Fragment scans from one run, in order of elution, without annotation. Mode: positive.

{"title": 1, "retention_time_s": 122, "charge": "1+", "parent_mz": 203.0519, "mzs": [100.092,116.155,125.065,133.179,143.065,146.138,158.144,172.166,174.998,185.100,186.155], "intensities": [6088,5859,2257,4201,5717,217,5468,9999,327,5244,1183]}

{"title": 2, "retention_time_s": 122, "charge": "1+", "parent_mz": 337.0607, "mzs": [132.040,138.098,146.061,160.142,175.084,178.026,190.022,203.112,204.019,205.083,213.107,217.103,218.098,221.172,233.131,235.116,247.137,248.141,275.141,277.120,279.146,280.125,291.137,293.153,319.139], "intensities": [771,654,442,382,2368,366,222,9999,7431,280,325,6464,246,1304,2060,365,9340,286,738,242,6567,269,1625,1334,278]}

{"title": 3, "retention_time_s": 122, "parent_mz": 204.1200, "mzs": [60.061,85.070,144.074,145.021], "intensities": [1498,9999,604,8720]}

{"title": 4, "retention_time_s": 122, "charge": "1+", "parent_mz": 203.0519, "mzs": [82.968,113.082,125.162,126.158,130.096,133.160,143.097,143.943,157.180,159.098,160.006,167.113,171.010,172.126,175.194,185.086,186.139,188.197], "intensities": [385,827,4597,2434,513,6718,9008,579,491,403,645,325,206,9281,779,9999,480,508]}

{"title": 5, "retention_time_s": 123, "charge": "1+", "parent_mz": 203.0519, "mzs": [70.050,82.974,88.033,100.135,116.134,126.135,129.032,133.150,143.106,158.205,172.146,185.049,186.176], "intensities": [430,531,2273,4502,1911,2441,358,1629,9545,3205,5454,9999,558]}

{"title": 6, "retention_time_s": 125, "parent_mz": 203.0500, "mzs": [100.129,105.094,116.078,125.164,126.164,128.054,133.146,143.044,157.077,158.174,159.029,167.041,172.087,175.093,185.113,186.184,188.082], "intensities": [4282,513,3654,915,1910,306,2325,5971,538,5991,548,677,5322,530,9999,1774,244]}

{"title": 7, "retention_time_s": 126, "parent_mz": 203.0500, "mzs": [83.043,88.094,113.007,116.097,133.167,143.164,145.085,158.116,160.079,172.115,175.129,185.060,186.158], "intensities": [1505,2119,1198,4348,1352,9999,821,5937,1570,3274,531,9408,509]}

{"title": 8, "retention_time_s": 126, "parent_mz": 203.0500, "mzs": [70.031,82.973,97.087,111.013,113.084,125.154,126.126,133.162,143.118,172.132,175.075,185.134,186.115], "intensities": [318,252,271,387,1213,3359,531,2290,9071,5810,500,9999,2387]}

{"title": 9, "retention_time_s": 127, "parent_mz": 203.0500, "mzs": [96.940,99.060,102.050,125.149,130.162,130.975,132.101,143.094,146.160,148.985,150.172,154.167,156.938,158.119,159.171,160.077,161.156,170.001,172.117,174.952,185.121,186.146], "intensities": [536,846,302,7284,1077,355,765,9999,850,420,535,732,247,7011,1318,904,484,334,5273,586,8280,3942]}

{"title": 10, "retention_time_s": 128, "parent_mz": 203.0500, "mzs": [81.093,106.958,113.084,116.100,126.046,133.137,143.079,149.955,157.082,158.129,159.078,172.123,175.152,185.127,186.090], "intensities": [740,264,521,4565,2959,3606,8861,305,322,4038,404,6528,278,9999,2802]}

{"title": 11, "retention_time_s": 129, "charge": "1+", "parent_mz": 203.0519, "mzs": [113.107,115.136,116.132,121.089,126.154,130.077,133.056,143.040,146.030,150.111,158.187,160.103,167.182,172.224,175.103,185.100], "intensities": [844,786,3842,366,2959,235,1949,8642,861,561,6508,1064,1846,3366,1754,9999]}

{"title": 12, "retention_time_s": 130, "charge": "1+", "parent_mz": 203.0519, "mzs": [88.033,94.999,115.133,116.126,125.137,126.120,131.104,131.978,133.138,142.925,145.022,157.049,158.171,159.165,161.211,167.067,172.142,185.064,186.123], "intensities": [2798,202,826,3388,3620,2551,332,269,1489,6913,248,319,6938,558,657,1803,7377,9999,2578]}

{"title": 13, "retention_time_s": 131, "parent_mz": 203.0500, "mzs": [76.095,83.026,86.078,100.116,113.076,125.096,126.163,133.175,143.091,150.057,153.160,158.178,159.088,160.096,161.147,167.147,172.140,175.020,185.092], "intensities": [908,447,506,8456,224,4558,6938,4812,9999,448,264,7270,1009,459,350,584,6401,734,9472]}

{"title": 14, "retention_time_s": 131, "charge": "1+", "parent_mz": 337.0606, "mzs": [132.041,138.078,146.049,160.038,175.073,178.019,189.156,203.091,204.007,213.082,217.073,221.098,233.099,235.189,247.105,261.083,275.108,277.098,278.104,279.117,291.090,293.164,319.083], "intensities": [785,688,574,453,2239,427,202,9999,6962,298,6606,1178,2042,313,9237,226,690,248,224,6537,1153,1266,324]}

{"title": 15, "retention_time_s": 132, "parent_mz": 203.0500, "mzs": [90.068,91.072,100.132,114.060,125.147,131.087,143.147,146.171,149.150,158.125,167.181,172.175,173.025,175.095,185.165,186.219], "intensities": [209,341,4714,251,3379,443,6000,267,364,3520,281,5903,355,906,9999,684]}

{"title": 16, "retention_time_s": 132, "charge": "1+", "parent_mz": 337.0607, "mzs": [132.074,138.097,146.063,160.090,175.112,178.075,189.172,203.114,204.036,213.106,217.094,221.102,233.108,235.153,247.138,261.103,275.151,279.158,291.183,293.181,319.122], "intensities": [716,727,434,387,2247,438,218,9999,6884,275,6498,1184,1938,334,8876,202,660,6513,1132,1187,293]}

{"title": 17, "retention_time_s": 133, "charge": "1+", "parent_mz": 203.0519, "mzs": [71.075,88.118,99.050,100.953,111.118,113.055,116.104,126.138,128.030,129.050,132.004,133.149,143.081,144.001,158.105,159.123,159.956,161.156,172.097,172.981,173.930,175.091,184.085,185.149], "intensities": [212,1804,238,426,236,924,3449,3608,364,306,518,2693,3967,478,6118,399,1409,449,9857,539,441,4428,513,9999]}

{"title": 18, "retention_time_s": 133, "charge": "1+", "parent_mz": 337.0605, "mzs": [132.021,138.090,146.062,160.097,175.056,178.032,203.077,204.009,213.026,217.063,221.089,233.053,235.080,247.100,248.059,275.129,277.095,278.130,279.102,279.714,291.091,293.133,319.169], "intensities": [770,685,472,331,2312,347,9999,7382,218,6542,1110,1990,300,8549,205,789,234,217,5991,291,1001,1093,238]}

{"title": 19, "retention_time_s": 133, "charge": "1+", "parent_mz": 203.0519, "mzs": [70.101,71.993,95.057,112.987,116.134,125.076,126.164,130.060,132.129,143.104,147.101,157.125,158.190,160.091,172.058,173.052,174.125,174.961,185.126,186.112], "intensities": [738,234,422,608,4726,6332,5971,363,362,4621,440,271,7519,662,4785,261,239,355,9999,1992]}

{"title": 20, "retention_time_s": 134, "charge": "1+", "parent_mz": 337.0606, "mzs": [132.074,138.105,146.053,160.152,175.121,178.089,189.059,203.123,204.050,205.107,213.147,217.103,221.123,233.103,235.186,247.131,275.141,277.164,279.133,291.142,293.161,319.232], "intensities": [930,650,406,295,2191,385,262,9999,6806,220,203,6235,1137,1908,245,8573,654,245,6010,1024,1349,210]}

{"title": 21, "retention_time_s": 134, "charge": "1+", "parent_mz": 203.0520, "mzs": [70.104,88.123,114.114,115.122,125.145,128.998,143.105,144.049,147.193,150.098,155.166,158.169,159.160,160.078,174.158,175.096,185.095,186.162], "intensities": [687,933,265,327,2619,480,2888,627,402,224,236,2273,1032,1324,233,1714,9999,2097]}

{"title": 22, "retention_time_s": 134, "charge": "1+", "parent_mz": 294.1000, "mzs": [132.080,133.085,160.088,161.065,247.106,248.129], "intensities": [1810,1003,9999,7695,593,1205]}

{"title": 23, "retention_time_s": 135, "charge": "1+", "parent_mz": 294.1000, "mzs": [132.098,133.104,160.122,161.086,247.156,248.140], "intensities": [1808,1097,9999,8783,504,1507]}

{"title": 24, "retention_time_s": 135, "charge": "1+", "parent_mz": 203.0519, "mzs": [70.098,83.106,86.115,115.110,116.158,126.154,127.066,129.063,130.129,133.118,135.165,143.100,143.818,158.188,159.202,160.133,167.016,171.110,172.211,175.149,185.115,186.236,188.178], "intensities": [438,272,439,413,1795,3486,308,313,463,1400,265,1332,408,2505,1638,1341,248,388,2644,1171,9999,2158,395]}

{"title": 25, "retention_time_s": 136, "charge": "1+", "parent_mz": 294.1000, "mzs": [132.092,133.079,160.106,161.059,247.113,248.110], "intensities": [1691,778,9999,6049,745,906]}

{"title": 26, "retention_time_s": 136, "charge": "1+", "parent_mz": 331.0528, "mzs": [197.919,225.070,243.236,251.069,253.069,255.159,269.086,271.243,273.183,287.097,313.308], "intensities": [235,1238,220,230,295,319,2961,244,458,9999,501]}

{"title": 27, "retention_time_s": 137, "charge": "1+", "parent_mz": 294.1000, "mzs": [132.079,133.087,160.044,161.071,247.158,248.130], "intensities": [1743,900,9999,6572,752,1012]}

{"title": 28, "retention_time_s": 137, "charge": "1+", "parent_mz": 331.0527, "mzs": [198.079,207.123,225.128,243.122,269.098,271.173,273.134,287.126,313.316], "intensities": [298,249,1163,219,3100,534,354,9999,584]}

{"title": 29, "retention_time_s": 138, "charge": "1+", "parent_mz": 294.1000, "mzs": [132.079,133.069,160.066,161.023,247.089,248.082], "intensities": [1628,875,9999,7245,617,1153]}

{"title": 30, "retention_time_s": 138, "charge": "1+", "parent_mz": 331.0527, "mzs": [198.053,225.145,243.202,253.110,269.111,271.163,273.234,287.149,313.278], "intensities": [334,1084,213,251,2451,337,589,9999,233]}

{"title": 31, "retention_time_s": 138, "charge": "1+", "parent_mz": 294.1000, "mzs": [132.082,133.104,160.067,161.059,247.112,248.119], "intensities": [1639,822,9999,5146,828,755]}

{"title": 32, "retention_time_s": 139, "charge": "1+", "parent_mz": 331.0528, "mzs": [198.125,225.044,269.070,270.951,273.185,285.138,287.122,313.221], "intensities": [325,1148,2198,238,402,296,9999,337]}

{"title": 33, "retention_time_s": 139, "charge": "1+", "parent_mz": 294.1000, "mzs": [132.121,133.132,160.096,161.084,247.203,248.201], "intensities": [1777,967,9999,7387,597,1210]}

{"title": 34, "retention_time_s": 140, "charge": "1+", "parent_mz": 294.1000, "mzs": [132.101,133.094,160.093,161.080,247.182,248.183], "intensities": [1651,735,9999,5805,742,912]}

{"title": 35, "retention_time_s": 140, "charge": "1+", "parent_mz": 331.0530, "mzs": [225.087,243.132,253.064,269.098,271.126,273.006,287.111,287.728,313.323], "intensities": [1263,204,213,2993,409,234,9999,383,458]}

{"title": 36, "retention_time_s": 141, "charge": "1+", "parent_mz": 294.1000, "mzs": [132.099,133.091,160.080,161.066,247.115,248.132], "intensities": [1940,931,9999,6928,680,1139]}

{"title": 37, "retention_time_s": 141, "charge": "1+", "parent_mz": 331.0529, "mzs": [225.060,269.131,271.156,273.173,287.111,287.809,313.392], "intensities": [1461,2832,413,245,9999,460,311]}

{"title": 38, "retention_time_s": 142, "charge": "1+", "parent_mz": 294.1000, "mzs": [132.098,133.066,160.049,161.026,247.145,248.117], "intensities": [1716,796,9999,6406,686,914]}

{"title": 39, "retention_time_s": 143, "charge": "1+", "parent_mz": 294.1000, "mzs": [132.076,133.104,160.061,161.071,247.135,248.194], "intensities": [1723,826,9999,6244,758,1045]}

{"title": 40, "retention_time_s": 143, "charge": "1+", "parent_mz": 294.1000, "mzs": [132.102,133.095,160.066,161.051,247.138,248.167], "intensities": [1659,942,9999,7807,630,1363]}

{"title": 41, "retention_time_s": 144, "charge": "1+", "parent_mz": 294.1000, "mzs": [132.120,133.098,160.076,161.058,247.169,248.198], "intensities": [1919,854,9999,6264,687,1005]}

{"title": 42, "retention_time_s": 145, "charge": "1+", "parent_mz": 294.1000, "mzs": [132.117,133.088,160.098,161.075,247.130,248.160], "intensities": [1846,910,9999,7236,627,1230]}

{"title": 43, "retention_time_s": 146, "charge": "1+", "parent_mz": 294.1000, "mzs": [132.088,133.061,160.058,161.035,247.126,248.141], "intensities": [1649,740,9999,5839,754,992]}

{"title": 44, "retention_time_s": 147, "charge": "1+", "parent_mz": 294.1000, "mzs": [132.095,133.124,160.078,161.079,247.175,248.148], "intensities": [1865,874,9999,6118,721,1110]}

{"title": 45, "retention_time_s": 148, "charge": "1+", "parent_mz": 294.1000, "mzs": [132.073,133.061,160.045,161.038,247.154,248.091], "intensities": [1726,804,9999,6830,684,963]}

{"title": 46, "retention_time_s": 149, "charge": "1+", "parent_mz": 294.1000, "mzs": [132.113,133.116,160.095,161.070,247.168,248.164], "intensities": [1866,1002,9999,7885,586,1140]}

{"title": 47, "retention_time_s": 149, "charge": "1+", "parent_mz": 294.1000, "mzs": [132.085,133.094,160.070,161.040,247.127,248.137], "intensities": [1771,858,9999,6630,726,1034]}

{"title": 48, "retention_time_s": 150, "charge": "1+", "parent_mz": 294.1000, "mzs": [132.106,133.090,160.099,161.067,247.186,248.153], "intensities": [1662,795,9999,5746,692,815]}

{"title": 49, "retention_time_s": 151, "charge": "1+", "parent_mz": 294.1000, "mzs": [132.102,133.077,160.062,161.038,247.101,248.141], "intensities": [1946,1075,9999,6874,581,1044]}

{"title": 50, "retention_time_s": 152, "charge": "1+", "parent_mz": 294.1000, "mzs": [132.076,133.054,160.051,161.055,247.139,248.101], "intensities": [1582,660,9999,5292,732,736]}

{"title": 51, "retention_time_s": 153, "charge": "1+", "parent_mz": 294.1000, "mzs": [132.115,133.084,160.050,161.053,247.133,248.116], "intensities": [1672,1025,9999,7446,646,1036]}

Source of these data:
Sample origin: Homo sapiens
MS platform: LTQ Orbitrap Velos (Thermo Scientific)
Preparation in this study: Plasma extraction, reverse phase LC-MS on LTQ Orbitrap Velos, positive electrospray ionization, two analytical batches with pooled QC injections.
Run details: material: maternal plasma
Project: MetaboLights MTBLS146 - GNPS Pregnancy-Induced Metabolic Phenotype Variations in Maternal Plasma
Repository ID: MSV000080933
